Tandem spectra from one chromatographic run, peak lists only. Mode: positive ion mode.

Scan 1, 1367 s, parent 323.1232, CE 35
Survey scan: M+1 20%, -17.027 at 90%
VERY STRONG, 70-100%: 305.9910

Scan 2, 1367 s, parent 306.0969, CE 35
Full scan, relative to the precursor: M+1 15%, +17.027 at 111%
VERY STRONG, 70-100%: 130.0880

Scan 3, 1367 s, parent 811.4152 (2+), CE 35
VERY STRONG, 70-100%: 736.9953
STRONG, 30-70%: 680.4984
MEDIUM, 10-30%: 666.1500 679.8214 722.7162 736.2939 788.5016 1164.6682 1165.6422
WEAK, 0-10%: 728.0569 738.0602 794.0991 801.9765 1065.5178 1066.4879 1166.6655 1221.5409 1222.5735

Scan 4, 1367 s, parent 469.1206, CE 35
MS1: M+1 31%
VERY STRONG, 70-100%: 340.0349
WEAK, 0-10%: 210.9698 265.0935

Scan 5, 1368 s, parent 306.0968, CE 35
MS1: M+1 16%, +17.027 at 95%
VERY STRONG, 70-100%: 130.0775

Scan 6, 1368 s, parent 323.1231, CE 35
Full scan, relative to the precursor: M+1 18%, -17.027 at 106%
VERY STRONG, 70-100%: 305.9959

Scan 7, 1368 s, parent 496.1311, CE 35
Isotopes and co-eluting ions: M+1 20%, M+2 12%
VERY STRONG, 70-100%: 367.0546
MEDIUM, 10-30%: 221.0788
WEAK, 0-10%: 238.0102

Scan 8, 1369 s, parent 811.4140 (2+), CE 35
VERY STRONG, 70-100%: 736.3582 736.9969
STRONG, 30-70%: 679.8361 680.5065
MEDIUM, 10-30%: 666.0947 722.6603 788.1358 793.4984 1164.5098 1165.5657 1221.5769
WEAK, 0-10%: 666.9476 723.5144 789.0162 801.7155 1065.4978 1066.5405 1222.5889

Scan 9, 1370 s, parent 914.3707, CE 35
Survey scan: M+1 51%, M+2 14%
VERY STRONG, 70-100%: 709.6508 896.1564 897.1724
STRONG, 30-70%: 725.1165
MEDIUM, 10-30%: 448.4695 607.5516 688.8196 722.4396 734.4418 778.3853 784.4406 785.2411 799.6516 815.2032 819.6793 849.2897 853.2420 855.5970

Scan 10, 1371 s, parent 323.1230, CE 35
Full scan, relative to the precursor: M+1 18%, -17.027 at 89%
VERY STRONG, 70-100%: 306.0753

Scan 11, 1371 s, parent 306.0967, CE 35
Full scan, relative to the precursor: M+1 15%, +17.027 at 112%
VERY STRONG, 70-100%: 130.1160

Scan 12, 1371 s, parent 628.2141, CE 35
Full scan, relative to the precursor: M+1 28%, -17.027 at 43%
VERY STRONG, 70-100%: 609.4363
STRONG, 30-70%: 610.2769
MEDIUM, 10-30%: 396.1199 397.3272 414.1473 415.2191 416.4006 434.3944 452.3555 478.8884 608.7105
WEAK, 0-10%: 186.1103 271.2348 306.3569 448.0845 462.7709 569.5644 584.8178

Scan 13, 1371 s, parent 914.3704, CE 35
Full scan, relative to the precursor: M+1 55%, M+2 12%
VERY STRONG, 70-100%: 752.4947 896.3203
STRONG, 30-70%: 609.2632 686.2293 708.5269 734.2627 828.1935 895.0986
MEDIUM, 10-30%: 298.1508 340.9227 358.2037 394.2560 605.3531 646.1436 702.7159 767.4128 800.5052 831.5709

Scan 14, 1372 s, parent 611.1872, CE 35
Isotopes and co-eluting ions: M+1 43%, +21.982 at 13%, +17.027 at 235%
VERY STRONG, 70-100%: 398.2325 449.2266
STRONG, 30-70%: 397.2549 448.2366
MEDIUM, 10-30%: 195.2162 366.3425 399.3088 437.1971 450.2576 578.3055
WEAK, 0-10%: 196.1632 236.0869 367.2847 368.2162 369.1077 436.1718 579.2937 593.2873

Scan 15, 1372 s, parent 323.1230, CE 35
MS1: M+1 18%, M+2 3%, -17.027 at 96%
VERY STRONG, 70-100%: 306.0255

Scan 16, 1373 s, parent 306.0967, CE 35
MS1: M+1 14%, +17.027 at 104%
VERY STRONG, 70-100%: 130.0972

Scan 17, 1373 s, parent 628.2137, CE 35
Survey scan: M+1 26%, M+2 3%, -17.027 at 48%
VERY STRONG, 70-100%: 609.1625 610.3665
STRONG, 30-70%: 414.2507 415.2293 416.0688 564.3656
MEDIUM, 10-30%: 352.0128 399.4673 548.5811 596.0278 607.5572
WEAK, 0-10%: 195.0573 311.3012 326.3453 396.4513 424.2458 578.2045 608.1658

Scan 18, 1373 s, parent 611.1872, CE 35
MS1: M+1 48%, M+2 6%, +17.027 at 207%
VERY STRONG, 70-100%: 398.2410 449.2173
STRONG, 30-70%: 397.2777 448.2065 578.2747
MEDIUM, 10-30%: 195.0437 366.2380 369.2725 399.2701 437.2886 450.2748
WEAK, 0-10%: 196.1336 236.1989 365.2827 368.3344 436.1742 579.3323 593.3370

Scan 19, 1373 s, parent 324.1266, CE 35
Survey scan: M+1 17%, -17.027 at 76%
VERY STRONG, 70-100%: 306.9778
STRONG, 30-70%: 268.1823

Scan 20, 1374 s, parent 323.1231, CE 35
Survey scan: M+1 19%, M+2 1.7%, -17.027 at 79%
VERY STRONG, 70-100%: 306.0052

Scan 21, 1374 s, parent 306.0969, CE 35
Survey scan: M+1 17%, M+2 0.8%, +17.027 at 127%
VERY STRONG, 70-100%: 130.1066

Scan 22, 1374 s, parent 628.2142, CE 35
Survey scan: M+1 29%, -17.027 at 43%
VERY STRONG, 70-100%: 609.3246 610.3064
STRONG, 30-70%: 415.2758
MEDIUM, 10-30%: 381.2619 413.1194 596.0422 599.2203
WEAK, 0-10%: 240.1368 380.3173 414.1533 416.0668 448.3701 463.9774 536.4181 569.4023 591.4756 611.0815

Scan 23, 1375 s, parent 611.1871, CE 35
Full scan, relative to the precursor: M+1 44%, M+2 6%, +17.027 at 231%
VERY STRONG, 70-100%: 398.2871 449.2623
STRONG, 30-70%: 397.2332 448.2137 578.1974
MEDIUM, 10-30%: 195.1910 366.2192 399.3716 437.2057 450.3419
WEAK, 0-10%: 196.1329 236.1959 365.2800 368.2207 369.2361 436.2943 579.2849 593.3060

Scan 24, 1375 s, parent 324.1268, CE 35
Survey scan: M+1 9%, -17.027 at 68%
VERY STRONG, 70-100%: 268.1584 306.9638
WEAK, 0-10%: 212.1651

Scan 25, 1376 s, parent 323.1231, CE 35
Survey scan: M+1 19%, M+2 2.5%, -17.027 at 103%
VERY STRONG, 70-100%: 306.0121

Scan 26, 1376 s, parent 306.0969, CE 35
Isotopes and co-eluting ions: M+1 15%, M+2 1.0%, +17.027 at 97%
VERY STRONG, 70-100%: 130.1180

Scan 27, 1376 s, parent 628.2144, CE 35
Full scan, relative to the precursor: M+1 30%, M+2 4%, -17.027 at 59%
VERY STRONG, 70-100%: 609.3426
STRONG, 30-70%: 415.2861
MEDIUM, 10-30%: 396.4029 414.4274 416.3934 451.5131 473.7361 479.5419 595.1129 610.2951
WEAK, 0-10%: 395.1938 413.3921 418.2614 459.3685 472.2941 498.9744 590.4607 596.3264

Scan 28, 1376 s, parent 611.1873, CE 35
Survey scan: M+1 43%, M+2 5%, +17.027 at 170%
VERY STRONG, 70-100%: 398.2945 449.1934
STRONG, 30-70%: 397.2955 448.2114 578.2283
MEDIUM, 10-30%: 195.0953 366.2469 369.2354 399.3199 437.1275 450.2765
WEAK, 0-10%: 196.1032 236.1665 237.2166 365.2452 436.1572 579.2603 593.2899

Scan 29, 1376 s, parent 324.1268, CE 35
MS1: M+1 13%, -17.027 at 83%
VERY STRONG, 70-100%: 268.1976 307.1724
MEDIUM, 10-30%: 306.5269

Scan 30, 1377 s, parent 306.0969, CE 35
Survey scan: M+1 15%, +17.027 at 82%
VERY STRONG, 70-100%: 130.0667

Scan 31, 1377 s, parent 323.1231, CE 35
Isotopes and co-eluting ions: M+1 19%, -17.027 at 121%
VERY STRONG, 70-100%: 306.0083

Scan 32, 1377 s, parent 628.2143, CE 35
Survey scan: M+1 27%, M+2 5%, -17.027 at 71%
VERY STRONG, 70-100%: 609.3959
STRONG, 30-70%: 415.1961
MEDIUM, 10-30%: 398.3948 413.4542 416.3485 490.1567 514.6142 606.2789 610.3165
WEAK, 0-10%: 322.2601 324.9782 362.2776 383.3248 441.9474 447.9152 463.0498 463.8620 600.2984

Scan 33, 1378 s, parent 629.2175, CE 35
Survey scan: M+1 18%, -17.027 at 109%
VERY STRONG, 70-100%: 585.1160
STRONG, 30-70%: 417.2227 542.3196 547.4920 610.2499
MEDIUM, 10-30%: 375.0443 376.1740 389.3398 401.3218 412.8428 463.3936 471.2277 500.0231 535.1746 555.3069 570.6275 611.0208 611.6679

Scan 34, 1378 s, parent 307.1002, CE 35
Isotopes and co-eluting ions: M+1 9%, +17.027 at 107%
VERY STRONG, 70-100%: 131.0728
STRONG, 30-70%: 130.0615

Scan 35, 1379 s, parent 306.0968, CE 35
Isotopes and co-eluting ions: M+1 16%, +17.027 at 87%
VERY STRONG, 70-100%: 130.0969

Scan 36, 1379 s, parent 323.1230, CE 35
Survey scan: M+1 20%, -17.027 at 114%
VERY STRONG, 70-100%: 306.0426

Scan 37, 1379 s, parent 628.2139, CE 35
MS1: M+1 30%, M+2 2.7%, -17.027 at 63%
VERY STRONG, 70-100%: 609.2814
STRONG, 30-70%: 414.3635 415.3530 610.4249
MEDIUM, 10-30%: 382.2481 413.2147 448.0742
WEAK, 0-10%: 257.2192 273.8630 381.2958 431.4916 452.4268 479.0033 497.4017 529.7028 539.6042 541.3614 611.2510

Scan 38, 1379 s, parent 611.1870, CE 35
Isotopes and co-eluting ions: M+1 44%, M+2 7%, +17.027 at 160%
VERY STRONG, 70-100%: 398.3091 449.2182
STRONG, 30-70%: 397.2428 448.2311 578.3159
MEDIUM, 10-30%: 195.0901 366.2246 369.2339 399.2855 437.2656 450.3109
WEAK, 0-10%: 196.1308 236.2666 365.1564 368.3953 436.2065 579.3284 593.2287

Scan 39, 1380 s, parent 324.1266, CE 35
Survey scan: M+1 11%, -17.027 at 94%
VERY STRONG, 70-100%: 268.2450
STRONG, 30-70%: 306.9572

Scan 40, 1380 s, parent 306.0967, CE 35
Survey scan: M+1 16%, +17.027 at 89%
VERY STRONG, 70-100%: 130.1102

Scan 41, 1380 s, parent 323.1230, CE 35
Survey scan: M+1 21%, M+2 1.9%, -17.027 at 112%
VERY STRONG, 70-100%: 305.9773

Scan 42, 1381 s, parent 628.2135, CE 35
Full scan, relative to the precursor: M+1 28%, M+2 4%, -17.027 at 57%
VERY STRONG, 70-100%: 609.2039
STRONG, 30-70%: 415.2644 610.2889
MEDIUM, 10-30%: 414.1966 447.9623 462.3614 596.2320
WEAK, 0-10%: 361.8483 380.4092 397.7911 413.4246 416.1866 441.9868 459.0208 466.2454 498.9740 595.3381 611.2897

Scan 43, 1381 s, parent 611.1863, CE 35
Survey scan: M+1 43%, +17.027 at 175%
VERY STRONG, 70-100%: 398.2523 449.2582
STRONG, 30-70%: 397.2519 448.2438 578.3174
MEDIUM, 10-30%: 195.0932 399.3204 437.2361 450.3130
WEAK, 0-10%: 196.1458 236.2523 365.3767 366.2748 368.2823 369.2551 436.3149 579.3290 593.3685

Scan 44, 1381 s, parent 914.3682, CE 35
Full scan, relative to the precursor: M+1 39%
VERY STRONG, 70-100%: 703.2358 752.2908
STRONG, 30-70%: 592.2977 607.4803 738.2286 859.8466 896.3989
MEDIUM, 10-30%: 297.8799 349.1577 542.5114 599.1974 608.4330 701.1673 715.0438 724.9455 749.0552 782.7628 843.1190

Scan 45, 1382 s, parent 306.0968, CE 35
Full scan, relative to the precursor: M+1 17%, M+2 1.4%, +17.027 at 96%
VERY STRONG, 70-100%: 130.0832

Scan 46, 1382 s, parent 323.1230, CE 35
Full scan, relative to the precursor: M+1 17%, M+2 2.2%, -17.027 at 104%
VERY STRONG, 70-100%: 306.0523

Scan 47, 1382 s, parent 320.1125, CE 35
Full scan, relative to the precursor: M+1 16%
VERY STRONG, 70-100%: 302.0719
STRONG, 30-70%: 242.1389 259.9886
MEDIUM, 10-30%: 130.1098
WEAK, 0-10%: 254.1489 272.0964 284.1339

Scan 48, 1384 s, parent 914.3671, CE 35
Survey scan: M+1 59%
VERY STRONG, 70-100%: 701.2629
STRONG, 30-70%: 537.2735 556.0591 645.1251 653.7115 697.1784 731.2621 733.2012 752.0490 815.5460 848.3766 856.5101 862.0161
MEDIUM, 10-30%: 570.2684 767.3224 770.1515 845.4210 896.2563

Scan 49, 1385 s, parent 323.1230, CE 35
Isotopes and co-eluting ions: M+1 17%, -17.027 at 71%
VERY STRONG, 70-100%: 305.9939

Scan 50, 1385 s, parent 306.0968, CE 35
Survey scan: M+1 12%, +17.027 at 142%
VERY STRONG, 70-100%: 130.1129

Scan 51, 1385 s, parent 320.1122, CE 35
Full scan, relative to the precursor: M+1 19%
VERY STRONG, 70-100%: 242.0909 302.0844
STRONG, 30-70%: 130.1190 260.0961
WEAK, 0-10%: 254.0778 272.1602 284.2026

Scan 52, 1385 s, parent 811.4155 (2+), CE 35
VERY STRONG, 70-100%: 736.6053
MEDIUM, 10-30%: 666.1416 679.8101 680.4790 722.6757 737.5316 788.1539 1164.5497
WEAK, 0-10%: 727.7141 789.0405 793.5710 801.8099 994.4820 1065.5310 1066.4641 1165.5645 1221.5801 1222.5686

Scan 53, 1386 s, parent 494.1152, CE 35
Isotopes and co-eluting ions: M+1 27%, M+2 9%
VERY STRONG, 70-100%: 365.0429
MEDIUM, 10-30%: 231.0880 419.1402
WEAK, 0-10%: 177.1601 209.0918 306.1892

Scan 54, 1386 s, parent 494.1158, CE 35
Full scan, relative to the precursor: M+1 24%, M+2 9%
VERY STRONG, 70-100%: 365.1244
MEDIUM, 10-30%: 177.1189 231.1483 419.0466
WEAK, 0-10%: 208.9356 306.1270

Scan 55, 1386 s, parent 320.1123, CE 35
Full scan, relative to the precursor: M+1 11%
VERY STRONG, 70-100%: 242.1200 302.0504
STRONG, 30-70%: 130.1467 259.9616
MEDIUM, 10-30%: 254.2072
WEAK, 0-10%: 272.1504 284.0865

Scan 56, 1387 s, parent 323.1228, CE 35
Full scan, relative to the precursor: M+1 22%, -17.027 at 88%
VERY STRONG, 70-100%: 306.0033

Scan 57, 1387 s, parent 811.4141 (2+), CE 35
VERY STRONG, 70-100%: 736.6360
MEDIUM, 10-30%: 666.0554 679.8165 680.4586 722.7989 737.4371 788.1175 1164.5558 1165.6162
WEAK, 0-10%: 789.0143 793.5507 1065.4851 1066.5044 1166.6577 1221.5872 1222.6160

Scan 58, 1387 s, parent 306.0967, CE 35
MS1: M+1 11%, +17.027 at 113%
VERY STRONG, 70-100%: 130.0839

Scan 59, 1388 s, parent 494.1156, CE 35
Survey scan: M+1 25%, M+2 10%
VERY STRONG, 70-100%: 365.0278
MEDIUM, 10-30%: 231.0916
WEAK, 0-10%: 177.0573 208.9411 306.1961 419.1161

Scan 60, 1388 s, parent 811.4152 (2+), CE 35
VERY STRONG, 70-100%: 736.6060
STRONG, 30-70%: 680.0621
MEDIUM, 10-30%: 666.0352 737.5528 788.5389 793.5135 1164.5452 1165.5693
WEAK, 0-10%: 680.9902 722.3930 723.0397 787.8896 801.8140 994.4729 1065.4520 1066.5002 1221.5381 1222.5552

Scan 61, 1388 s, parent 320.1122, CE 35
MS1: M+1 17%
VERY STRONG, 70-100%: 302.0293
STRONG, 30-70%: 130.1650 242.1189 260.0396
WEAK, 0-10%: 254.2220 272.0579 284.1973

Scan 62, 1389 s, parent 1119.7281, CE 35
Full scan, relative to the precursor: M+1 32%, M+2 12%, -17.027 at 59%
VERY STRONG, 70-100%: 614.2207
STRONG, 30-70%: 719.1998 722.0792 1005.9714 1101.0001
MEDIUM, 10-30%: 450.2056 825.6224 957.1232

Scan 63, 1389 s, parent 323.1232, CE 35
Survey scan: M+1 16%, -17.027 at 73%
VERY STRONG, 70-100%: 306.0272
WEAK, 0-10%: 307.1890

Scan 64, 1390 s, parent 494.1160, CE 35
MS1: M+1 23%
VERY STRONG, 70-100%: 365.0752
MEDIUM, 10-30%: 177.1277 231.0833 419.0708
WEAK, 0-10%: 208.9791 306.0333

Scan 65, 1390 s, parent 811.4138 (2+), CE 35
VERY STRONG, 70-100%: 737.0259
STRONG, 30-70%: 679.8256 680.5134 736.2774
MEDIUM, 10-30%: 666.1914 722.6745 788.1237 793.5599 1164.5537 1165.6169 1221.6144
WEAK, 0-10%: 789.0381 801.7697 994.5076 1065.5148 1066.4468 1166.5795 1222.6677

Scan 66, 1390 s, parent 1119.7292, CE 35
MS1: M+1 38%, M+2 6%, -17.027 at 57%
VERY STRONG, 70-100%: 548.0127 641.0298
STRONG, 30-70%: 817.1338 881.5604 899.4677 1000.2339 1087.7494
MEDIUM, 10-30%: 962.0366

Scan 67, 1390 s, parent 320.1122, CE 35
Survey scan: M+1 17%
VERY STRONG, 70-100%: 302.0684
STRONG, 30-70%: 242.1571 260.0314
MEDIUM, 10-30%: 130.1682 272.0889
WEAK, 0-10%: 254.1812 284.0135

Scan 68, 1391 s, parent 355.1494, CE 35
VERY STRONG, 70-100%: 320.0486
MEDIUM, 10-30%: 310.1373 319.3710 337.1543
WEAK, 0-10%: 130.1390 313.9258 323.2532 338.0669

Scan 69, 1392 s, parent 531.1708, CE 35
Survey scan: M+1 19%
VERY STRONG, 70-100%: 207.0937 368.9611
STRONG, 30-70%: 351.0117
MEDIUM, 10-30%: 175.0056
WEAK, 0-10%: 225.1640

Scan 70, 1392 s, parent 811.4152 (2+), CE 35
VERY STRONG, 70-100%: 737.0291
STRONG, 30-70%: 680.1195 736.3168
MEDIUM, 10-30%: 666.1938 681.0150 722.6708 788.1975 788.9843 1066.4918 1164.5757 1165.5684
WEAK, 0-10%: 793.1273 793.7867 801.7350 994.4664 1065.4658 1221.6011 1222.5957

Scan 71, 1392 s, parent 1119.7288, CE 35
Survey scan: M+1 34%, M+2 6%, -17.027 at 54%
VERY STRONG, 70-100%: 811.2614 858.1238 1101.1495
STRONG, 30-70%: 826.7644 1008.8048 1060.0256 1091.9305
WEAK, 0-10%: 717.4435

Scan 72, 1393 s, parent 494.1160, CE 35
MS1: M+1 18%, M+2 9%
VERY STRONG, 70-100%: 365.0565
MEDIUM, 10-30%: 209.0910 231.0915 419.0709
WEAK, 0-10%: 177.1271 306.1230

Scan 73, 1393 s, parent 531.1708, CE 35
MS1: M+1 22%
VERY STRONG, 70-100%: 207.1026 369.0135
STRONG, 30-70%: 351.1517
MEDIUM, 10-30%: 175.1498
WEAK, 0-10%: 291.1713

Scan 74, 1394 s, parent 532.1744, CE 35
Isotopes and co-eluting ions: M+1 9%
VERY STRONG, 70-100%: 207.0896 370.0218
STRONG, 30-70%: 208.1185 352.0989 369.1730
MEDIUM, 10-30%: 351.0965
WEAK, 0-10%: 175.0844 175.9481

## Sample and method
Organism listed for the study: Brassica oleracea var. capitata
Mass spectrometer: LTQ-FT (Thermo Fisher Scientific)
Sample: tissue: leaf; cultivar: Kinkei201gou; organism: Brassica oleracea var. capitata
Dataset: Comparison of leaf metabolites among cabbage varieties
